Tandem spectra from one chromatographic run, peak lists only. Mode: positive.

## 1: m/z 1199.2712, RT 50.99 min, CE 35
-----
[377.300, 428]
[563.169, 331]
[680.678, 408]
[730.416, 220]
[891.549, 243]
[910.203, 722]
[1034.004, 335]
[1035.513, 220]
[1036.476, 272]
[1065.399, 514]
[1112.354, 999]
[1149.635, 327]
[1154.813, 450]
[1181.233, 494]
-----

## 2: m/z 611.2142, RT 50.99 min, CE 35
-----
[290.858, 90]
[309.073, 999]
[310.115, 120]
[326.950, 73]
[344.967, 96]
[521.155, 143]
[539.060, 360]
[540.082, 86]
[556.013, 53]
[556.991, 342]
[558.103, 57]
[575.054, 151]
[592.415, 116]
[593.323, 116]
-----

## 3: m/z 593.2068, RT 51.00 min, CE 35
-----
[301.301, 186]
[325.016, 146]
[417.228, 943]
[487.160, 205]
[488.197, 187]
[506.936, 332]
[512.881, 131]
[521.112, 132]
[525.521, 162]
[549.468, 446]
[550.338, 297]
[575.305, 999]
[576.347, 830]
[580.369, 355]
-----

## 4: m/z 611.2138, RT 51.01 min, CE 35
-----
[290.857, 105]
[309.081, 999]
[310.210, 159]
[327.161, 63]
[345.050, 72]
[521.092, 200]
[539.090, 355]
[540.102, 65]
[556.126, 59]
[556.943, 381]
[574.608, 92]
[575.287, 70]
[592.395, 116]
[593.215, 105]
-----

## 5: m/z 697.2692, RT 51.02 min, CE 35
-----
[271.224, 312]
[339.302, 237]
[349.354, 263]
[435.308, 254]
[450.176, 226]
[470.519, 209]
[525.105, 231]
[572.121, 267]
[573.085, 226]
[590.812, 281]
[654.876, 255]
[663.833, 225]
[678.393, 999]
[679.327, 892]
-----

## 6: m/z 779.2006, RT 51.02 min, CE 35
-----
[271.060, 999]
[272.046, 446]
[433.125, 72]
[434.208, 63]
[501.184, 31]
[519.170, 744]
[520.241, 772]
[531.238, 46]
[532.320, 52]
[694.196, 33]
[761.558, 55]
[762.552, 45]
-----

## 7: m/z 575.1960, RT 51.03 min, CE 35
-----
[309.276, 313]
[327.175, 415]
[349.323, 253]
[378.403, 173]
[412.398, 311]
[480.324, 198]
[489.407, 189]
[528.361, 600]
[530.407, 283]
[531.327, 999]
[537.271, 257]
[539.218, 187]
[556.280, 932]
[557.197, 932]
-----

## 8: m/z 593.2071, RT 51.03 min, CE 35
-----
[390.699, 163]
[417.265, 999]
[418.345, 225]
[486.972, 337]
[487.968, 186]
[506.937, 258]
[508.318, 221]
[529.271, 234]
[539.337, 159]
[549.340, 450]
[561.882, 279]
[575.030, 798]
[576.013, 600]
[584.913, 175]
-----

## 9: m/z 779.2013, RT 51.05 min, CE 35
-----
[271.121, 999]
[272.163, 229]
[433.064, 94]
[434.194, 42]
[519.183, 920]
[520.149, 467]
[531.238, 52]
[532.297, 39]
[693.208, 47]
[694.237, 31]
[761.309, 46]
[762.333, 41]
-----

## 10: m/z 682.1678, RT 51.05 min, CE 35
-----
[286.070, 108]
[301.082, 999]
[302.167, 306]
[463.091, 32]
[505.153, 31]
[549.162, 437]
[550.220, 227]
[595.117, 50]
-----

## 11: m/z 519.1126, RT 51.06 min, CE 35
-----
[271.086, 999]
[272.123, 271]
[433.122, 63]
-----

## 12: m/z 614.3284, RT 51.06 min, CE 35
-----
[283.312, 77]
[291.147, 99]
[432.110, 81]
[449.202, 85]
[480.176, 225]
[547.087, 170]
[553.298, 83]
[567.734, 95]
[571.220, 999]
[573.087, 163]
[582.612, 85]
[595.344, 391]
[596.425, 737]
[597.371, 323]
-----

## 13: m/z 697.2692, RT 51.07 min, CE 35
-----
[300.963, 192]
[317.100, 370]
[345.332, 114]
[370.092, 123]
[449.228, 169]
[520.318, 175]
[596.473, 112]
[624.396, 142]
[646.050, 131]
[653.461, 144]
[663.929, 217]
[678.426, 999]
[679.500, 767]
[687.546, 128]
-----

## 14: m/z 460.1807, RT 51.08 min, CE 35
-----
[163.084, 60]
[167.029, 84]
[191.119, 64]
[195.068, 828]
[219.039, 999]
[237.092, 109]
[261.112, 800]
[285.279, 100]
[303.107, 445]
[389.037, 168]
[406.968, 939]
[425.059, 259]
[441.178, 62]
[442.655, 296]
-----

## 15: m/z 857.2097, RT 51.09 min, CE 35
-----
[271.110, 605]
[321.155, 61]
[433.088, 80]
[475.169, 34]
[519.157, 999]
[587.259, 39]
[609.108, 36]
[651.257, 59]
[771.083, 64]
-----

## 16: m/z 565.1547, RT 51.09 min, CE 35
-----
[271.071, 999]
[317.113, 353]
[403.277, 40]
[433.189, 431]
[479.133, 32]
-----

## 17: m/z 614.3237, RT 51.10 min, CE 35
-----
[434.387, 183]
[480.288, 212]
[553.461, 212]
[559.702, 159]
[569.326, 233]
[570.374, 159]
[571.338, 907]
[577.794, 179]
[584.250, 155]
[593.974, 180]
[595.190, 307]
[595.796, 205]
[596.459, 999]
[597.317, 238]
-----

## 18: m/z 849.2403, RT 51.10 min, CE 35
-----
[271.132, 588]
[272.132, 66]
[433.326, 91]
[519.168, 985]
[520.163, 365]
[585.293, 102]
[603.159, 74]
[765.189, 68]
[801.227, 39]
[807.393, 73]
[815.334, 42]
[819.430, 131]
[832.071, 215]
[833.318, 999]
-----

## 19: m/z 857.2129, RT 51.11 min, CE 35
-----
[271.094, 681]
[321.144, 51]
[433.160, 76]
[519.236, 999]
[587.218, 34]
[609.341, 53]
[651.257, 81]
[703.072, 37]
[771.099, 32]
[839.283, 51]
-----

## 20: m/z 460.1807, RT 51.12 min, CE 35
-----
[178.030, 60]
[195.030, 852]
[219.073, 999]
[236.996, 120]
[261.085, 785]
[285.220, 104]
[303.122, 470]
[389.214, 104]
[406.342, 99]
[407.048, 789]
[425.089, 239]
[441.099, 62]
[442.208, 93]
[442.850, 216]
-----

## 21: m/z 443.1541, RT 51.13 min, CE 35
-----
[162.937, 101]
[219.140, 153]
[258.886, 279]
[262.782, 166]
[292.999, 539]
[294.869, 999]
[299.238, 125]
[389.260, 92]
[398.343, 456]
[399.255, 373]
[407.223, 151]
[424.346, 575]
[425.134, 632]
[434.059, 160]
-----

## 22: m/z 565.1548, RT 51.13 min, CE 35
-----
[271.090, 999]
[317.085, 304]
[403.228, 32]
[433.098, 434]
-----

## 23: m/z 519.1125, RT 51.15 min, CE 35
-----
[271.097, 999]
[433.163, 47]
-----

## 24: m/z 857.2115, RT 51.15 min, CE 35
-----
[271.064, 570]
[272.187, 41]
[321.196, 50]
[433.090, 68]
[475.170, 37]
[519.157, 999]
[520.233, 115]
[609.187, 43]
[651.189, 72]
[703.165, 40]
-----

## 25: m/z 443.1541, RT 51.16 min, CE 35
-----
[195.141, 87]
[219.008, 110]
[259.043, 237]
[263.046, 155]
[292.911, 666]
[294.290, 281]
[295.035, 848]
[296.063, 92]
[299.234, 205]
[398.354, 267]
[399.340, 254]
[407.206, 165]
[424.131, 329]
[425.006, 999]
-----

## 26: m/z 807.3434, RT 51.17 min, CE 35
-----
[613.366, 319]
[645.345, 145]
[652.315, 43]
[684.241, 48]
[775.331, 999]
-----

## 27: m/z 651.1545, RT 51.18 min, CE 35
-----
[271.089, 999]
[272.057, 124]
[433.051, 42]
[475.166, 37]
[519.161, 630]
[520.150, 127]
[565.140, 57]
-----

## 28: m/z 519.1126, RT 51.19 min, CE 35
-----
[271.108, 999]
[433.210, 53]
-----

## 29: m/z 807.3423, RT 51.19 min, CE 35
-----
[613.413, 266]
[645.368, 126]
[652.305, 42]
[684.287, 44]
[775.444, 999]
-----

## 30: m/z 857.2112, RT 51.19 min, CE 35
-----
[271.056, 625]
[272.113, 40]
[321.133, 58]
[433.101, 83]
[475.138, 33]
[519.152, 999]
[520.162, 84]
[609.175, 43]
[651.123, 79]
[771.154, 34]
-----

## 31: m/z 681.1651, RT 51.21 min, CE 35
-----
[286.087, 102]
[301.135, 999]
[302.132, 226]
[463.133, 49]
[549.154, 430]
[550.177, 209]
[595.113, 64]
[663.191, 31]
-----

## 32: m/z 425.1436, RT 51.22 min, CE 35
-----
[178.092, 61]
[189.013, 53]
[191.136, 66]
[207.144, 167]
[219.079, 576]
[248.879, 53]
[261.144, 231]
[275.184, 42]
[285.144, 74]
[303.230, 378]
[321.167, 136]
[389.152, 168]
[406.385, 169]
[407.123, 999]
-----

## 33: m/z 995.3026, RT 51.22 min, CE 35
-----
[519.211, 478]
[561.338, 60]
[711.401, 73]
[729.346, 32]
[862.483, 37]
[863.441, 35]
[941.363, 66]
[959.167, 93]
[976.569, 279]
[977.392, 999]
-----

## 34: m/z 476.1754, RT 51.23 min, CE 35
-----
[146.961, 33]
[155.075, 64]
[170.109, 176]
[179.029, 85]
[211.083, 999]
[266.088, 40]
[319.076, 270]
[405.105, 72]
[422.974, 76]
[440.486, 35]
[441.135, 131]
[458.999, 173]
-----

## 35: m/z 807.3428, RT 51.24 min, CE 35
-----
[613.252, 236]
[614.362, 288]
[645.221, 162]
[646.223, 127]
[652.271, 56]
[653.362, 42]
[684.239, 63]
[685.296, 54]
[775.393, 739]
[776.339, 999]
-----

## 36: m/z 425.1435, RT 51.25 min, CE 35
-----
[189.062, 47]
[191.160, 53]
[207.094, 122]
[219.052, 413]
[248.965, 61]
[261.103, 204]
[285.160, 115]
[295.003, 48]
[303.150, 366]
[321.175, 86]
[381.245, 63]
[389.211, 169]
[406.447, 309]
[407.163, 999]
-----

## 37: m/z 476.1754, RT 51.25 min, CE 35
-----
[154.928, 34]
[170.011, 154]
[179.015, 84]
[211.053, 999]
[266.042, 35]
[319.099, 228]
[405.079, 86]
[423.196, 62]
[440.975, 140]
[459.206, 124]
-----

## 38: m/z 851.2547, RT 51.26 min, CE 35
-----
[271.145, 426]
[434.270, 57]
[519.139, 911]
[520.139, 122]
[521.237, 78]
[549.082, 118]
[585.355, 212]
[603.235, 170]
[797.215, 58]
[814.738, 61]
[815.403, 59]
[820.251, 68]
[832.541, 255]
[833.368, 999]
-----

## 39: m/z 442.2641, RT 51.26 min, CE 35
-----
[144.932, 92]
[162.838, 167]
[223.149, 43]
[259.114, 217]
[292.209, 105]
[293.026, 574]
[295.062, 999]
[299.138, 244]
[312.688, 38]
[397.249, 524]
[398.344, 196]
[406.208, 46]
[423.319, 245]
[432.255, 75]
-----

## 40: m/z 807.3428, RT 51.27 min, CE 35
-----
[613.346, 208]
[614.327, 259]
[645.289, 120]
[646.245, 138]
[652.383, 49]
[653.409, 61]
[685.498, 37]
[775.374, 583]
[776.345, 999]
-----

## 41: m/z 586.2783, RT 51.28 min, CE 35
-----
[261.244, 156]
[308.141, 51]
[439.386, 93]
[464.374, 34]
[511.378, 32]
[523.016, 33]
[528.320, 260]
[567.184, 86]
[568.302, 999]
[569.177, 34]
-----

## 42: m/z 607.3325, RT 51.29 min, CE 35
-----
[271.184, 999]
[359.230, 114]
[437.366, 74]
[475.143, 559]
[507.470, 104]
[520.806, 100]
[544.991, 181]
[547.429, 98]
[563.336, 559]
[570.928, 102]
[577.230, 71]
[588.385, 216]
[589.341, 669]
[590.361, 126]
-----

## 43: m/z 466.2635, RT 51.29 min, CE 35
-----
[137.117, 49]
[241.088, 61]
[258.275, 104]
[258.897, 169]
[277.069, 51]
[294.957, 560]
[303.194, 85]
[304.217, 140]
[379.224, 69]
[403.271, 59]
[421.221, 999]
[422.301, 452]
[447.465, 57]
[448.303, 132]
-----

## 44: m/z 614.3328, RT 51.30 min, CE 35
-----
[395.372, 110]
[417.233, 119]
[420.361, 112]
[434.146, 160]
[447.700, 132]
[449.277, 123]
[569.392, 180]
[570.573, 111]
[582.190, 136]
[585.353, 136]
[586.411, 119]
[595.372, 684]
[596.389, 999]
[597.397, 106]
-----

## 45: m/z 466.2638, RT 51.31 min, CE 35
-----
[137.100, 115]
[223.111, 58]
[240.872, 127]
[258.077, 102]
[258.932, 393]
[287.186, 73]
[294.905, 999]
[303.159, 166]
[304.157, 228]
[317.127, 119]
[330.003, 79]
[421.243, 834]
[422.386, 415]
[448.269, 158]
-----

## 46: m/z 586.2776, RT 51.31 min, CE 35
-----
[261.267, 171]
[439.383, 73]
[456.964, 31]
[464.237, 32]
[523.000, 37]
[528.278, 203]
[568.240, 999]
-----

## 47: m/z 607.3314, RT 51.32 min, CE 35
-----
[271.107, 999]
[312.866, 66]
[359.142, 113]
[405.339, 59]
[431.246, 50]
[445.213, 78]
[475.230, 714]
[547.291, 64]
[562.541, 60]
[563.348, 352]
[571.466, 110]
[588.398, 280]
[589.386, 616]
[590.418, 72]
-----

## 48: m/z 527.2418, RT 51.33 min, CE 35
-----
[251.052, 73]
[259.237, 999]
[347.155, 67]
[406.391, 146]
[439.000, 50]
[441.078, 62]
[471.241, 283]
[481.415, 43]
[482.420, 54]
[483.304, 140]
[491.052, 48]
[508.576, 172]
[509.282, 935]
[517.961, 55]
-----

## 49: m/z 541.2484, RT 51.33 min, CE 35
-----
[235.258, 65]
[275.114, 74]
[388.197, 77]
[409.017, 58]
[421.336, 111]
[453.376, 57]
[479.310, 77]
[495.424, 73]
[497.375, 556]
[505.521, 93]
[511.486, 159]
[519.339, 64]
[523.088, 999]
[532.042, 122]
-----

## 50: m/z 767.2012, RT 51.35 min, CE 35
-----
[258.119, 48]
[271.077, 51]
[272.300, 43]
[301.183, 778]
[463.239, 86]
[505.104, 62]
[519.257, 54]
[549.170, 999]
[635.195, 57]
[681.260, 54]
[734.152, 33]
[748.375, 31]
[749.359, 31]
-----

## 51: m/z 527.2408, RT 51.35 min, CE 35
-----
[249.109, 49]
[251.003, 59]
[259.268, 713]
[289.098, 67]
[398.340, 56]
[406.344, 125]
[471.359, 382]
[481.241, 54]
[482.421, 71]
[483.345, 270]
[497.249, 64]
[508.556, 216]
[509.294, 999]
[517.701, 54]
-----

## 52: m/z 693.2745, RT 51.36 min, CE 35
-----
[271.036, 68]
[273.279, 54]
[285.192, 133]
[287.312, 103]
[403.159, 67]
[436.288, 57]
[519.142, 53]
[625.439, 50]
[643.313, 106]
[648.436, 49]
[651.325, 70]
[657.483, 110]
[674.322, 86]
[675.344, 999]
-----

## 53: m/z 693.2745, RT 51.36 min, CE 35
-----
[272.324, 45]
[301.094, 49]
[315.182, 68]
[519.324, 55]
[563.027, 53]
[603.550, 33]
[609.403, 48]
[627.435, 37]
[645.243, 53]
[652.148, 34]
[658.334, 54]
[659.401, 35]
[676.476, 299]
[677.322, 999]
-----

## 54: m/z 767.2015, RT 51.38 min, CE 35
-----
[258.188, 53]
[271.132, 39]
[301.104, 758]
[463.208, 84]
[505.195, 52]
[519.205, 59]
[549.212, 999]
[681.255, 63]
[749.336, 34]
-----

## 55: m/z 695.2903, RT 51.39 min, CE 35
-----
[271.170, 40]
[285.332, 41]
[315.149, 48]
[519.415, 61]
[526.497, 38]
[563.396, 66]
[652.504, 32]
[659.408, 59]
[662.218, 34]
[663.362, 54]
[676.392, 376]
[677.363, 999]
-----

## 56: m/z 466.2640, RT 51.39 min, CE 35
-----
[201.171, 120]
[203.141, 161]
[259.015, 336]
[259.949, 256]
[287.053, 86]
[294.903, 999]
[296.064, 301]
[330.066, 103]
[380.737, 109]
[422.265, 276]
[423.231, 188]
[431.392, 127]
[449.426, 385]
[457.181, 86]
-----

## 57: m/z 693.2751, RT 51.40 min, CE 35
-----
[269.311, 44]
[271.183, 210]
[285.268, 105]
[287.269, 98]
[339.081, 42]
[403.077, 68]
[519.236, 143]
[625.242, 51]
[633.432, 95]
[643.351, 110]
[651.371, 60]
[657.070, 51]
[661.249, 89]
[675.272, 999]
-----

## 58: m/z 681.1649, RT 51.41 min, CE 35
-----
[258.098, 31]
[286.135, 98]
[301.167, 999]
[463.178, 47]
[505.226, 33]
[549.114, 494]
[595.063, 57]
-----

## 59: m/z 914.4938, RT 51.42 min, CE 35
-----
[519.563, 268]
[570.761, 308]
[645.509, 267]
[666.329, 450]
[717.837, 700]
[729.952, 250]
[764.535, 689]
[767.456, 296]
[860.091, 553]
[870.424, 999]
[876.785, 286]
[880.860, 244]
[895.453, 634]
[896.281, 587]
-----

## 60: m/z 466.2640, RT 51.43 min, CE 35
-----
[201.130, 276]
[241.251, 114]
[258.768, 619]
[259.954, 438]
[295.190, 999]
[296.075, 442]
[317.199, 128]
[330.055, 150]
[421.284, 120]
[422.384, 239]
[423.178, 245]
[448.525, 274]
[449.352, 603]
[450.714, 186]
-----

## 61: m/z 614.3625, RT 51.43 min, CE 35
-----
[432.377, 258]
[434.306, 236]
[435.405, 272]
[450.214, 798]
[468.229, 169]
[554.702, 181]
[569.173, 256]
[570.266, 398]
[573.231, 404]
[578.075, 202]
[586.731, 204]
[595.546, 603]
[596.350, 999]
[597.367, 235]
-----

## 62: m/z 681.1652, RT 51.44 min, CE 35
-----
[286.128, 104]
[301.106, 999]
[463.126, 54]
[505.238, 43]
[549.131, 501]
[595.268, 63]
-----

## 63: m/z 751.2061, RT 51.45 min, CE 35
-----
[271.058, 615]
[433.176, 79]
[503.211, 45]
[519.210, 999]
[665.144, 31]
[733.312, 30]
-----

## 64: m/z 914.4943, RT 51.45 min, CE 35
-----
[433.135, 354]
[645.567, 524]
[666.421, 486]
[706.949, 329]
[727.293, 492]
[782.332, 540]
[852.018, 576]
[859.896, 518]
[870.513, 400]
[879.740, 333]
[882.701, 530]
[895.533, 435]
[896.315, 999]
[903.121, 758]
-----

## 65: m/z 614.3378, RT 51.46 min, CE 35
-----
[286.160, 195]
[432.153, 189]
[433.288, 174]
[434.366, 356]
[435.326, 280]
[437.413, 192]
[450.243, 999]
[454.193, 188]
[538.379, 182]
[553.561, 256]
[578.439, 252]
[581.277, 195]
[595.324, 636]
[596.383, 906]
-----

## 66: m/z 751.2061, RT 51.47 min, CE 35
-----
[271.061, 723]
[272.076, 345]
[433.139, 75]
[434.223, 41]
[503.308, 49]
[504.304, 46]
[519.175, 999]
[520.152, 773]
[665.196, 30]
[733.241, 52]
[734.248, 61]
-----

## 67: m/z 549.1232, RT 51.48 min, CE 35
-----
[301.136, 999]
[463.103, 66]
-----

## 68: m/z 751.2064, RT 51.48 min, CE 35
-----
[271.112, 833]
[272.101, 311]
[433.087, 76]
[434.220, 60]
[475.183, 57]
[503.192, 42]
[504.207, 38]
[519.164, 999]
[520.262, 854]
[733.273, 37]
[734.280, 41]
-----

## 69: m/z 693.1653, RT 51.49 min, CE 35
-----
[271.069, 999]
[285.114, 46]
[287.235, 56]
[313.215, 32]
[432.997, 42]
[475.210, 51]
[519.146, 356]
[607.135, 135]
[625.164, 39]
[643.480, 33]
[657.399, 33]
[661.350, 32]
[674.305, 96]
[675.293, 368]
-----

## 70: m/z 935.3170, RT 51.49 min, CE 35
-----
[271.126, 999]
[414.894, 51]
[433.203, 527]
[438.959, 53]
[456.689, 50]
[583.067, 64]
[727.264, 190]
[772.723, 128]
[773.363, 96]
[823.630, 50]
[885.433, 71]
[889.191, 549]
[916.448, 126]
[917.497, 87]
-----

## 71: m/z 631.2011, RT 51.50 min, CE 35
-----
[291.254, 243]
[323.103, 999]
[365.178, 280]
[389.247, 104]
[535.281, 103]
[553.266, 247]
[571.326, 399]
[583.341, 98]
[586.406, 203]
[587.529, 488]
[595.360, 199]
[598.375, 222]
[612.510, 294]
[613.324, 509]
-----

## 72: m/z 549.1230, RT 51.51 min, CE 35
-----
[301.104, 999]
[463.132, 51]
-----

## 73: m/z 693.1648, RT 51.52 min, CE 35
-----
[271.147, 999]
[433.241, 37]
[445.102, 49]
[475.204, 32]
[519.142, 352]
[607.122, 131]
[649.159, 33]
[661.351, 43]
[674.377, 56]
[675.268, 189]
-----

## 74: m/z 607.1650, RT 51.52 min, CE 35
-----
[271.064, 999]
[475.127, 739]
-----

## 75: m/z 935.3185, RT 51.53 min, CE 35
-----
[271.168, 999]
[433.223, 405]
[439.279, 68]
[457.169, 111]
[691.301, 59]
[709.225, 56]
[726.856, 119]
[727.497, 295]
[759.519, 83]
[773.000, 187]
[853.542, 60]
[871.210, 109]
[889.103, 589]
[916.543, 83]
-----

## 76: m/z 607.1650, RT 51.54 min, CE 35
-----
[271.077, 999]
[475.133, 708]
-----

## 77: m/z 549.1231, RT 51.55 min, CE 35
-----
[301.112, 999]
[302.127, 268]
[463.141, 44]
-----

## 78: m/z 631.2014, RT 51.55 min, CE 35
-----
[291.305, 230]
[323.199, 999]
[365.281, 198]
[389.265, 111]
[431.274, 102]
[535.160, 93]
[553.254, 322]
[571.189, 489]
[586.628, 198]
[587.452, 456]
[595.325, 201]
[599.341, 121]
[612.383, 264]
[613.413, 503]
-----

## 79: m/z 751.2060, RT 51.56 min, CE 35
-----
[271.144, 501]
[272.098, 339]
[433.087, 42]
[434.196, 65]
[504.278, 55]
[519.275, 527]
[520.208, 999]
[521.247, 98]
[666.192, 40]
[734.236, 36]
-----

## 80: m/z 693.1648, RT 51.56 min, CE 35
-----
[271.098, 999]
[272.017, 218]
[339.168, 34]
[445.171, 37]
[475.089, 43]
[519.189, 354]
[520.103, 121]
[607.184, 162]
[608.161, 76]
[661.244, 88]
[675.219, 169]
[676.346, 55]
-----

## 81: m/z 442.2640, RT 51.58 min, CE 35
-----
[132.964, 48]
[144.951, 50]
[163.013, 79]
[241.178, 47]
[258.819, 288]
[262.013, 36]
[262.908, 176]
[277.074, 37]
[292.842, 598]
[294.919, 999]
[423.365, 121]
[423.988, 133]
[424.673, 604]
-----

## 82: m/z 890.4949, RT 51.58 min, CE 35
-----
[271.009, 684]
[582.259, 382]
[641.723, 360]
[661.112, 282]
[663.287, 270]
[726.493, 276]
[727.466, 460]
[793.449, 256]
[840.134, 819]
[845.316, 285]
[846.597, 999]
[854.569, 288]
[871.407, 802]
[872.517, 836]
-----

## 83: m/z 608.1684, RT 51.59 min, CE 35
-----
[271.086, 999]
[272.028, 141]
[475.125, 674]
[476.178, 153]
-----

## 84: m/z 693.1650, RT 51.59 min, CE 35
-----
[271.102, 999]
[272.115, 183]
[445.170, 32]
[519.160, 324]
[520.148, 106]
[607.136, 134]
[608.128, 45]
[661.254, 41]
[675.254, 99]
-----

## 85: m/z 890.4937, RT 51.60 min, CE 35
-----
[413.288, 214]
[439.736, 177]
[458.410, 184]
[490.156, 205]
[552.096, 308]
[627.926, 230]
[666.105, 187]
[715.471, 411]
[727.322, 212]
[776.118, 353]
[777.057, 342]
[844.403, 247]
[846.439, 260]
[871.824, 999]
-----

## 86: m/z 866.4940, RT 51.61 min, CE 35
-----
[477.512, 489]
[588.162, 395]
[651.121, 438]
[672.270, 422]
[686.398, 584]
[719.349, 728]
[732.624, 613]
[737.491, 999]
[780.367, 501]
[830.650, 601]
[832.096, 597]
[834.403, 513]
[847.427, 500]
[848.526, 913]
-----

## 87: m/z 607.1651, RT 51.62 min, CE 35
-----
[271.048, 999]
[272.094, 134]
[475.138, 693]
[476.214, 149]
-----

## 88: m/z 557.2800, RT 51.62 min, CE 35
-----
[217.138, 208]
[244.835, 152]
[313.166, 369]
[392.297, 623]
[395.314, 257]
[410.270, 533]
[480.953, 188]
[492.136, 145]
[511.401, 168]
[513.437, 428]
[528.335, 154]
[538.493, 639]
[539.265, 999]
[547.786, 360]
-----

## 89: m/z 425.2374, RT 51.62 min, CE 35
-----
[230.958, 59]
[261.139, 102]
[262.909, 54]
[286.287, 65]
[295.169, 286]
[303.040, 226]
[333.666, 52]
[350.202, 60]
[365.308, 78]
[381.437, 61]
[389.197, 197]
[398.181, 64]
[406.333, 368]
[407.159, 999]
-----

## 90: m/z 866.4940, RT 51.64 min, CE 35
-----
[519.368, 644]
[666.495, 368]
[701.312, 345]
[704.025, 999]
[745.255, 672]
[779.611, 475]
[786.330, 335]
[793.307, 497]
[804.385, 329]
[817.163, 553]
[821.887, 648]
[822.555, 597]
[848.528, 284]
[850.013, 447]
-----

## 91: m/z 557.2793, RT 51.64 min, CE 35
-----
[241.264, 247]
[245.058, 559]
[295.309, 203]
[313.216, 444]
[335.218, 268]
[348.670, 167]
[392.321, 387]
[410.351, 963]
[511.163, 155]
[513.152, 781]
[538.237, 586]
[539.259, 999]
[543.057, 187]
[544.302, 556]
-----

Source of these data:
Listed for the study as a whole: Petroselinum crispum, blank sample
MS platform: LTQ-FT (Thermo Fisher Scientific)
Sample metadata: organism: Petroselinum crispum; cultivar: Paramount; treatment: cultivation shelf grown
Dataset: LC-MS analysis of parsley
